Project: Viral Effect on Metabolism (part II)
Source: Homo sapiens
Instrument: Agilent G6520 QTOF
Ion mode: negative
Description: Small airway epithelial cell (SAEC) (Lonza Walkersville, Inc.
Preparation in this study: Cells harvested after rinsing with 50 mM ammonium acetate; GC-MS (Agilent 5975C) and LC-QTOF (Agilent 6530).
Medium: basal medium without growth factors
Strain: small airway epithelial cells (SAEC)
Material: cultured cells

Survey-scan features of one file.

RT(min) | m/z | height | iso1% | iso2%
30.06 | 383.120 | 1.9e3 | - | -
30.06 | 210.919 | 1.5e3 | - | -
30.06 | 311.168 | 1.3e3 | - | -
30.07 | 263.044 | 2.3e3 | - | -
30.07 | 366.053 | 1.5e3 | - | -
30.11 | 352.037 | 2.3e3 | - | -
30.11 | 365.252 | 1.5e3 | - | -
30.12 | 269.244 | 1.3e3 | - | -
30.14 | 304.172 | 1.2e3 | - | -
30.16 | 287.100 | 1.3e3 | - | -
30.17 | 195.040 | 1.4e3 | - | -
30.19 | 344.995 | 1.6e3 | - | -
30.19 | 266.151 | 1.6e3 | - | -
30.19 | 156.949 | 1.4e3 | - | -
30.22 | 325.183 | 1.4e3 | - | -
30.26 | 307.012 | 2.3e3 | - | -
30.26 | 117.000 | 1.5e3 | - | -
30.26 | 261.127 | 1.3e3 | - | -
30.27 | 344.993 | 1.8e3 | - | -
30.27 | 194.984 | 1.3e3 | - | -
30.29 | 444.972 | 2.0e3 | - | -
30.31 | 365.252 | 1.4e3 | - | -
30.32 | 339.034 | 3.6e3 | - | -
30.32 | 186.977 | 1.2e3 | - | -
30.34 | 237.091 | 1.4e3 | - | -
30.36 | 475.298 | 1.4e3 | - | -
30.36 | 156.950 | 1.3e3 | - | -
30.36 | 277.054 | 1.2e3 | - | -
30.36 | 591.343 | 1.2e3 | - | -
30.37 | 255.027 | 2.3e3 | - | -
30.37 | 609.358 | 1.4e3 | - | -
30.39 | 248.054 | 1.8e3 | - | -
30.39 | 311.168 | 1.6e3 | - | -
30.39 | 417.261 | 1.3e3 | - | -
30.41 | 307.014 | 2.1e3 | - | -
30.41 | 461.290 | 1.9e3 | - | -
30.42 | 304.170 | 1.2e3 | - | -
30.42 | 119.137 | 1.2e3 | - | -
30.44 | 262.075 | 2.0e3 | - | -
30.44 | 448.266 | 1.8e3 | - | -
30.44 | 383.121 | 1.7e3 | - | -
30.44 | 449.285 | 1.3e3 | - | -
30.47 | 254.075 | 1.2e3 | - | -
30.49 | 195.037 | 1.6e3 | - | -
30.49 | 388.133 | 1.2e3 | - | -
30.51 | 234.050 | 1.8e3 | - | -
30.51 | 397.136 | 1.6e3 | - | -
30.51 | 430.976 | 1.5e3 | - | -
30.51 | 423.097 | 1.3e3 | - | -
30.52 | 263.043 | 2.7e3 | - | -
30.52 | 199.168 | 1.5e3 | - | -
30.56 | 580.967 | 1.2e3 | - | -
30.57 | 475.303 | 1.3e3 | - | -
30.59 | 372.110 | 1.2e3 | - | -
30.62 | 352.089 | 1.5e3 | - | -
30.62 | 434.286 | 1.5e3 | - | -
30.67 | 248.053 | 2.2e3 | - | -
30.67 | 195.039 | 1.5e3 | - | -
30.67 | 235.045 | 1.3e3 | - | -
30.69 | 263.041 | 2.7e3 | - | -
30.69 | 211.065 | 2.5e3 | - | -
30.69 | 336.898 | 1.2e3 | - | -
30.71 | 307.010 | 2.3e3 | - | -
30.71 | 341.029 | 1.9e3 | - | -
30.71 | 145.032 | 1.5e3 | - | -
30.71 | 435.275 | 1.2e3 | - | -
30.72 | 261.060 | 1.6e3 | - | -
30.72 | 473.286 | 1.6e3 | - | -
30.72 | 276.049 | 1.3e3 | - | -
30.72 | 366.055 | 1.3e3 | - | -
30.72 | 609.352 | 1.2e3 | - | -
30.74 | 449.281 | 1.3e3 | - | -
30.76 | 277.052 | 1.2e3 | - | -
30.77 | 361.190 | 1.2e3 | - | -
30.81 | 448.263 | 1.7e3 | - | -
30.81 | 461.290 | 1.5e3 | - | -
30.81 | 186.975 | 1.3e3 | - | -
30.81 | 377.189 | 1.3e3 | - | -
30.82 | 352.039 | 1.9e3 | - | -
30.82 | 318.148 | 1.6e3 | - | -
30.82 | 117.000 | 1.3e3 | - | -
30.84 | 494.969 | 1.7e3 | - | -
30.86 | 275.106 | 3.1e3 | - | -
30.89 | 304.168 | 1.3e3 | - | -
30.89 | 449.287 | 1.2e3 | 48 | -
30.91 | 369.101 | 1.5e3 | - | -
30.92 | 266.151 | 1.5e3 | - | -
30.94 | 418.251 | 1.4e3 | - | -
30.99 | 372.108 | 1.2e3 | - | -
31.01 | 263.041 | 2.7e3 | - | -
31.01 | 473.281 | 1.2e3 | - | -
31.02 | 480.970 | 1.6e3 | - | -
31.04 | 448.269 | 1.5e3 | - | -
31.09 | 119.137 | 1.2e3 | - | -
31.11 | 195.036 | 1.3e3 | - | -
31.11 | 347.011 | 1.3e3 | - | -
31.12 | 341.027 | 1.6e3 | - | -
31.12 | 183.008 | 1.4e3 | - | -
31.12 | 475.297 | 1.3e3 | - | -
31.14 | 269.044 | 1.6e3 | - | -
31.14 | 261.125 | 1.4e3 | - | -
31.14 | 316.063 | 1.2e3 | - | -
31.16 | 459.310 | 1.3e3 | - | -
31.17 | 307.012 | 2.1e3 | - | -
31.17 | 269.247 | 1.5e3 | - | -
31.17 | 344.992 | 1.5e3 | - | -
31.21 | 254.021 | 1.4e3 | - | -
31.24 | 366.052 | 1.6e3 | - | -
31.24 | 434.282 | 1.2e3 | - | -
31.24 | 326.019 | 1.2e3 | - | -
31.26 | 480.968 | 1.3e3 | - | -
31.27 | 194.059 | 1.3e3 | - | -
31.27 | 194.985 | 1.2e3 | - | -
31.29 | 276.049 | 1.6e3 | - | -
31.31 | 449.283 | 1.2e3 | - | -
31.32 | 277.054 | 1.4e3 | - | -
31.34 | 430.974 | 1.9e3 | - | -
31.36 | 237.092 | 1.3e3 | - | -
31.41 | 480.972 | 1.3e3 | - | -
31.41 | 292.890 | 1.2e3 | - | -
31.42 | 287.101 | 1.6e3 | - | -
31.42 | 391.235 | 1.2e3 | - | -
31.42 | 367.064 | 1.2e3 | - | -
31.44 | 248.054 | 1.8e3 | - | -
31.46 | 262.074 | 2.2e3 | - | -
31.46 | 380.975 | 2.1e3 | - | -
31.46 | 390.247 | 1.4e3 | - | -
31.47 | 194.939 | 2.1e3 | - | -
31.47 | 234.049 | 2.1e3 | - | -
31.49 | 210.924 | 1.3e3 | - | -
31.51 | 352.086 | 1.1e3 | - | -
31.54 | 208.935 | 1.9e3 | - | -
31.54 | 530.965 | 1.2e3 | - | -
31.56 | 237.090 | 1.5e3 | - | -
31.56 | 365.256 | 1.2e3 | - | -
31.59 | 220.065 | 2.2e3 | - | -
31.61 | 237.091 | 1.3e3 | - | -
31.62 | 156.949 | 1.5e3 | - | -
31.62 | 186.977 | 1.5e3 | - | -
31.64 | 192.072 | 1.4e3 | - | -
31.64 | 352.090 | 1.3e3 | - | -
31.66 | 448.262 | 1.7e3 | - | -
31.67 | 361.190 | 1.2e3 | - | -
31.71 | 344.997 | 1.4e3 | - | -
31.72 | 473.285 | 1.3e3 | - | -
31.77 | 195.039 | 1.3e3 | - | -
31.77 | 116.999 | 1.3e3 | - | -
31.77 | 210.923 | 1.3e3 | - | -
31.81 | 459.310 | 1.3e3 | - | -
31.82 | 969.001 | 1.5e3 | - | -
31.82 | 956.976 | 1.2e3 | - | -
31.82 | 347.011 | 1.2e3 | - | -
31.84 | 254.022 | 1.3e3 | - | -
31.86 | 287.045 | 1.2e3 | - | -
31.86 | 443.088 | 1.2e3 | - | -
31.89 | 430.974 | 1.7e3 | - | -
31.89 | 277.056 | 1.3e3 | - | -
31.94 | 192.070 | 1.7e3 | - | -
31.94 | 156.953 | 1.4e3 | - | -
31.96 | 311.169 | 1.5e3 | - | -
31.97 | 286.912 | 1.5e3 | - | -
31.97 | 580.962 | 1.2e3 | - | -
31.99 | 289.120 | 1.2e3 | - | -
32.01 | 258.922 | 1.7e3 | - | -
32.01 | 254.073 | 1.2e3 | - | -
32.04 | 248.054 | 1.8e3 | - | -
32.06 | 255.027 | 2.7e3 | - | -
32.06 | 134.974 | 1.2e3 | - | -
32.07 | 208.937 | 1.2e3 | - | -
32.11 | 318.148 | 1.4e3 | - | -
32.11 | 372.109 | 1.2e3 | - | -
32.17 | 287.098 | 1.4e3 | - | -
32.17 | 156.950 | 1.2e3 | - | -
32.19 | 581.370 | 1.9e3 | - | -
32.22 | 235.043 | 1.1e3 | - | -
32.24 | 347.010 | 1.3e3 | - | -
32.27 | 263.101 | 1.6e3 | - | -
32.27 | 366.053 | 1.4e3 | - | -
32.27 | 195.038 | 1.3e3 | - | -
32.31 | 225.080 | 3.4e3 | - | -
32.31 | 210.924 | 1.4e3 | - | -
32.32 | 248.053 | 2.0e3 | - | -
32.34 | 265.030 | 1.3e3 | - | -
32.34 | 156.953 | 1.2e3 | - | -
32.34 | 352.090 | 1.2e3 | - | -
32.37 | 186.974 | 1.5e3 | - | -
32.42 | 365.254 | 1.3e3 | - | -
32.46 | 263.104 | 1.6e3 | - | -
32.46 | 287.100 | 1.5e3 | - | -
32.46 | 461.290 | 1.5e3 | - | -
32.47 | 312.988 | 1.9e3 | - | -
32.49 | 397.136 | 1.6e3 | - | -
32.49 | 261.127 | 1.2e3 | - | -
32.49 | 292.891 | 1.2e3 | - | -
32.51 | 215.036 | 2.3e3 | - | -
32.54 | 694.955 | 2.2e3 | - | -
32.56 | 307.013 | 2.2e3 | - | -
32.56 | 235.045 | 1.2e3 | - | -
32.57 | 258.921 | 1.5e3 | - | -
32.57 | 304.170 | 1.2e3 | - | -
